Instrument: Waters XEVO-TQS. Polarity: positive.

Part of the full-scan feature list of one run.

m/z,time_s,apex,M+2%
498.356,860,6.3e6,-
754.248,860,5.4e6,-
754.184,860,5.1e6,-
214.429,860,4.6e6,-
753.928,860,4.2e6,-
146.904,860,4.2e6,-
125.270,860,3.9e6,-
139.095,860,3.8e6,-
563.833,860,3.8e6,-
753.800,860,3.6e6,-
754.376,861,4.9e6,-
120.918,861,4.1e6,-
564.729,861,4.0e6,-
89.107,861,4.0e6,-
496.500,862,5.3e6,-
532.599,862,5.3e6,-
754.312,862,4.9e6,-
561.529,862,4.0e6,-
213.725,862,3.4e6,-
139.223,862,3.1e6,-
532.343,863,9.1e6,-
224.798,863,5.6e6,-
324.774,863,4.9e6,-
124.694,863,4.5e6,-
515.253,863,4.4e6,-
124.822,863,4.3e6,-
225.054,864,6.6e6,-
83.027,864,5.3e6,-
146.968,864,4.6e6,-
181.018,864,3.6e6,-
394.860,865,8.1e6,-
292.899,865,5.7e6,-
564.665,865,5.5e6,-
753.992,865,5.0e6,-
88.659,865,4.2e6,-
325.030,865,4.1e6,-
539.831,865,3.9e6,-
532.407,866,7.7e6,-
395.308,866,6.2e6,-
82.771,866,4.3e6,-
146.776,866,3.1e6,-
167.321,867,9.2e6,-
498.036,867,8.1e6,-
754.056,867,4.9e6,-
125.078,867,4.9e6,-
89.235,867,4.4e6,-
576.762,868,6.2e6,-
540.535,868,5.9e6,-
99.796,868,4.7e6,-
56.080,868,4.1e6,-
55.952,868,4.1e6,-
531.575,868,3.8e6,-
83.091,868,3.7e6,-
394.604,869,6.7e6,-
293.091,869,5.0e6,-
499.252,869,4.0e6,-
324.966,870,5.1e6,-
56.144,870,4.7e6,-
427.886,870,4.5e6,-
427.758,870,3.8e6,-
472.242,870,3.2e6,-
394.796,871,7.2e6,-
166.553,871,6.7e6,-
224.862,871,5.8e6,-
754.120,871,5.4e6,-
100.308,871,5.0e6,-
515.125,871,4.9e6,-
399.724,871,4.2e6,-
176.858,871,4.0e6,-
147.224,871,3.7e6,-
166.617,872,9.3e6,-
496.500,872,4.7e6,-
540.471,872,4.6e6,-
554.808,872,4.5e6,-
498.804,872,3.7e6,-
109.013,872,3.2e6,-
167.385,873,8.6e6,-
540.407,873,6.6e6,-
514.805,873,4.0e6,-
532.983,873,3.7e6,-
293.027,873,3.5e6,-
427.694,873,3.1e6,-
394.668,874,7.7e6,-
167.449,874,5.4e6,-
324.902,874,4.4e6,-
147.096,874,4.4e6,-
180.890,874,4.1e6,-
395.436,874,3.9e6,-
514.741,874,3.7e6,-
577.402,874,3.4e6,-
224.926,875,6.0e6,-
293.219,875,4.4e6,-
146.968,875,4.3e6,-
753.864,875,4.0e6,-
176.666,875,4.0e6,-
182.491,875,3.3e6,-
83.219,875,3.3e6,-
96.724,875,3.0e6,-
394.924,876,8.1e6,-
563.705,876,5.2e6,-
181.146,876,5.2e6,-
177.050,876,4.8e6,-
293.155,876,4.3e6,-
399.788,876,3.9e6,-
532.919,876,3.3e6,-
325.094,877,5.7e6,-
181.211,877,4.7e6,-
124.758,877,4.7e6,-
325.158,877,4.5e6,-
225.246,878,5.6e6,-
514.933,878,4.5e6,-
83.155,878,4.2e6,-
180.954,878,3.8e6,-
333.159,878,3.8e6,-
532.663,879,5.2e6,-
325.286,879,4.8e6,-
576.954,879,4.2e6,-
180.826,879,4.1e6,-
325.350,879,3.7e6,-
311.653,879,3.7e6,-
313.573,879,3.5e6,-
279.970,879,3.5e6,-
146.584,879,3.3e6,-
148.440,880,4.3e6,-
176.986,880,4.3e6,-
399.852,880,4.2e6,-
149.272,880,3.9e6,-
146.840,880,3.8e6,-
225.118,881,6.2e6,-
515.061,881,4.5e6,-
515.189,881,3.9e6,-
485.171,881,3.7e6,-
528.054,881,3.0e6,-
394.988,882,8.7e6,-
395.180,882,8.6e6,-
225.182,882,5.6e6,-
564.857,882,4.3e6,-
514.869,882,3.7e6,-
80.786,882,3.5e6,-
498.740,882,3.4e6,-
225.310,883,5.2e6,-
426.670,883,5.0e6,-
564.217,883,4.8e6,-
176.922,883,4.6e6,-
165.017,883,4.4e6,-
371.370,883,4.2e6,-
428.078,883,4.1e6,-
83.091,883,4.0e6,-
81.042,883,3.5e6,-
133.335,883,3.3e6,-
427.822,883,3.3e6,-
532.215,884,8.9e6,-
394.732,884,8.3e6,-
540.663,884,4.8e6,-
279.394,884,4.5e6,-
532.599,884,4.3e6,-
515.253,884,4.2e6,-
146.904,884,3.9e6,-
374.570,884,3.6e6,-
400.428,884,3.5e6,-
97.108,884,3.4e6,-
183.003,884,3.1e6,-
531.767,885,7.8e6,-
427.630,885,4.6e6,-
553.080,885,4.1e6,-
554.680,886,5.5e6,-
577.210,886,3.7e6,-
96.980,886,3.3e6,-
532.535,887,6.7e6,-
224.670,887,6.7e6,-
224.734,887,6.3e6,-
224.606,887,5.1e6,-
495.732,887,4.7e6,-
146.776,887,4.5e6,-
515.317,887,3.9e6,-
111.317,887,3.7e6,-
124.950,887,3.0e6,-
531.639,888,5.4e6,-
82.643,888,4.4e6,-
82.899,888,4.2e6,-
400.364,888,4.1e6,-
97.172,888,3.8e6,-
395.052,889,8.8e6,-
563.577,889,6.1e6,-
82.963,889,4.6e6,-
324.966,889,4.2e6,-
80.914,889,3.9e6,-
81.106,889,3.6e6,-
540.023,890,5.0e6,-
332.647,890,4.5e6,-
82.771,890,4.3e6,-
531.703,891,7.4e6,-
564.665,891,4.9e6,-
400.172,891,4.8e6,-
55.888,891,4.7e6,-
195.420,891,4.6e6,-
564.409,891,3.8e6,-
103.060,891,3.5e6,-
177.050,892,4.9e6,-
125.142,892,4.7e6,-
